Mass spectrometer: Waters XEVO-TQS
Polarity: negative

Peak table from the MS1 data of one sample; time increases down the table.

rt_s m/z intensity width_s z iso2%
31 268.091 5.7e6 10 - -
31 266.491 5.1e6 10 - -
31 267.963 4.5e6 8 - -
31 282.563 2.2e6 8 - -
31 282.435 1.9e6 8 - -
31 283.587 1.8e6 29 - -
31 283.523 1.5e6 18 - -
33 282.371 6.3e6 6 - -
33 281.986 4.9e6 10 - -
33 281.922 4.9e6 8 - -
33 281.794 4.8e6 12 - -
33 281.666 4.8e6 8 - -
33 281.858 4.4e6 10 - -
33 282.178 4.3e6 10 - -
33 282.050 3.9e6 8 - -
33 281.602 3.5e6 12 - -
33 282.242 3.4e6 8 - -
33 283.395 1.8e6 33 - -
33 282.499 1.7e6 8 - -
33 282.819 1.7e6 43 - -
33 255.349 1.6e6 33 - -
33 283.139 1.5e6 27 - -
33 219.042 1.3e6 14 - -
35 232.361 3.4e6 8 - -
35 254.709 1.2e6 14 - -
35 255.285 1.1e6 18 - -
35 218.722 9.5e5 12 - -
37 234.474 2.0e6 29 - -
37 234.410 2.0e6 31 - -
37 365.673 1.4e6 10 - -
37 97.050 1.4e6 63 - -
37 364.904 9.0e5 24 - -
39 454.669 3.0e6 12 - -
39 454.925 2.9e6 10 - -
39 455.053 2.8e6 10 - -
39 455.181 2.5e6 12 - -
39 365.609 2.4e6 10 - -
39 232.425 2.2e6 27 - -
39 456.013 1.6e6 12 - -
41 454.797 3.6e6 12 - -
41 454.733 2.8e6 12 - -
41 232.617 2.6e6 22 - -
41 455.117 2.4e6 10 - -
41 455.309 2.4e6 8 - -
41 455.245 1.9e6 12 - -
41 283.267 1.8e6 24 - -
41 455.565 1.4e6 10 - -
41 248.818 1.1e6 16 - -
43 454.861 4.7e6 6 - -
43 232.489 3.5e6 18 - -
43 232.809 3.0e6 18 - -
43 236.908 1.7e6 12 - -
43 233.258 1.5e6 16 - -
43 231.081 1.5e6 35 - -
43 230.568 1.4e6 14 - -
45 232.553 2.3e6 27 - -
45 232.297 2.0e6 22 - -
45 334.939 1.1e6 20 - -
47 230.056 3.7e6 6 - -
47 229.608 2.0e6 14 - -
47 229.992 1.9e6 16 - -
47 338.845 1.6e6 37 - -
47 97.242 1.1e6 16 - -
47 79.247 1.0e6 16 - -
49 230.184 4.2e6 8 - -
49 382.768 3.8e6 8 - -
49 382.896 3.7e6 10 - -
49 230.376 3.7e6 10 - -
49 164.356 3.5e6 10 - -
49 383.664 3.5e6 10 - -
49 383.024 3.2e6 16 - -
49 382.832 3.2e6 8 - -
49 383.088 3.1e6 12 - -
49 325.655 2.6e6 43 - -
49 230.312 2.4e6 6 - -
49 382.704 2.4e6 12 - -
49 60.418 2.3e6 22 - -
49 383.216 2.3e6 12 - -
49 338.909 2.3e6 29 - -
49 229.928 2.3e6 14 - -
49 230.440 1.8e6 22 - -
49 382.640 1.6e6 14 - -
49 96.794 1.5e6 18 - -
49 231.017 1.4e6 14 - -
49 230.632 1.4e6 16 - -
49 116.711 1.0e6 10 - -
51 164.420 3.1e6 8 - -
51 325.463 2.7e6 27 - -
51 95.385 2.5e6 18 - -
51 325.335 2.5e6 37 - -
51 339.613 2.4e6 16 - -
51 283.331 2.2e6 55 - -
51 163.907 2.0e6 8 - -
51 189.138 1.9e6 12 - -
51 383.280 1.9e6 12 - -
51 185.744 1.8e6 8 - -
51 383.472 1.7e6 10 - -
51 97.307 1.7e6 18 - -
51 249.074 1.5e6 18 - -
51 233.322 1.1e6 24 - -
53 60.610 5.3e6 20 - -
53 95.257 3.9e6 16 - -
53 60.482 3.4e6 14 - -
53 94.489 2.6e6 29 - -
53 219.298 2.0e6 24 - -
53 325.783 1.8e6 14 - -
53 339.165 1.8e6 29 - -
53 297.034 1.5e6 31 - -
53 188.946 1.4e6 8 - -
53 329.625 1.4e6 10 - -
53 94.425 1.3e6 53 - -
53 219.170 1.1e6 27 - -
53 326.103 9.8e5 14 - -
55 60.802 7.7e6 20 - -
55 60.674 6.8e6 16 - -
55 61.251 6.6e6 20 - -
55 61.058 6.3e6 20 - -
55 134.322 4.6e6 20 - -
55 61.379 2.9e6 29 - -
55 186.064 2.6e6 10 - -
55 191.059 1.8e6 37 - -
55 189.394 1.5e6 10 - -
55 203.482 1.4e6 12 - -
55 328.728 1.3e6 16 - -
55 266.619 1.1e6 18 - -
55 151.292 1.1e6 31 - -
57 61.699 1.0e7 20 - -
57 60.930 6.8e6 22 - -
57 134.258 4.3e6 22 - -
57 189.074 2.5e6 8 - -
57 335.067 1.3e6 37 - -
57 297.226 1.2e6 18 - -
57 191.379 1.2e6 18 - -
57 155.006 1.1e6 22 - -
59 182.478 2.4e6 14 - -
59 312.657 1.7e6 16 - -
59 339.037 1.5e6 22 - -
61 218.786 1.3e6 35 - -
63 134.066 6.4e6 10 - -
63 133.873 5.9e6 16 - -
63 311.825 4.5e6 18 - -
63 311.632 4.0e6 16 - -
63 133.681 4.0e6 18 - -
63 338.717 1.9e6 12 - -
63 329.369 1.8e6 14 - -
63 312.785 1.4e6 22 - -
63 313.297 1.2e6 8 - -
63 329.305 9.5e5 14 - -
63 277.056 7.4e5 14 - -
65 133.938 6.8e6 20 - -
65 134.194 6.5e6 16 - -
65 133.809 6.1e6 14 - -
65 134.002 6.0e6 20 - -
65 134.130 5.6e6 20 - -
65 312.081 5.4e6 10 - -
65 133.745 5.3e6 8 - -
65 312.209 4.9e6 10 - -
65 312.145 4.8e6 10 - -
65 133.617 4.8e6 8 - -
65 312.337 4.7e6 8 - -
65 312.273 4.7e6 8 - -
65 312.401 4.6e6 10 - -
65 311.761 4.4e6 12 - -
65 312.017 4.3e6 22 - -
65 311.697 4.0e6 24 - -
65 311.953 3.9e6 18 - -
65 311.889 3.6e6 12 - -
65 312.465 3.5e6 22 - -
65 133.553 3.1e6 18 - -
65 312.593 2.8e6 10 - -
65 310.480 2.4e6 12 - -
65 312.529 2.2e6 24 - -
67 311.504 5.6e6 14 - -
67 311.568 4.8e6 14 - -
67 310.608 4.8e6 8 - -
67 310.672 4.4e6 14 - -
67 173.385 3.6e6 8 - -
67 310.544 2.6e6 6 - -
69 181.966 7.9e6 8 - -
69 311.056 7.5e6 12 - -
69 310.928 7.2e6 10 - -
69 310.736 7.1e6 8 - -
69 181.774 7.0e6 6 - -
69 181.902 6.8e6 10 - -
69 182.030 6.5e6 8 - -
69 182.094 6.4e6 12 - -
69 311.376 6.3e6 10 - -
69 172.745 6.2e6 14 - -
69 182.158 6.1e6 8 - -
69 173.129 6.0e6 10 - -
69 172.937 5.8e6 12 - -
69 172.809 5.6e6 12 - -
69 181.710 5.6e6 6 - -
69 311.184 5.5e6 20 - -
69 182.222 5.5e6 6 - -
69 182.350 5.5e6 6 - -
69 310.992 5.4e6 10 - -
69 181.646 5.4e6 6 - -
69 172.616 5.4e6 14 - -
69 172.680 5.3e6 12 - -
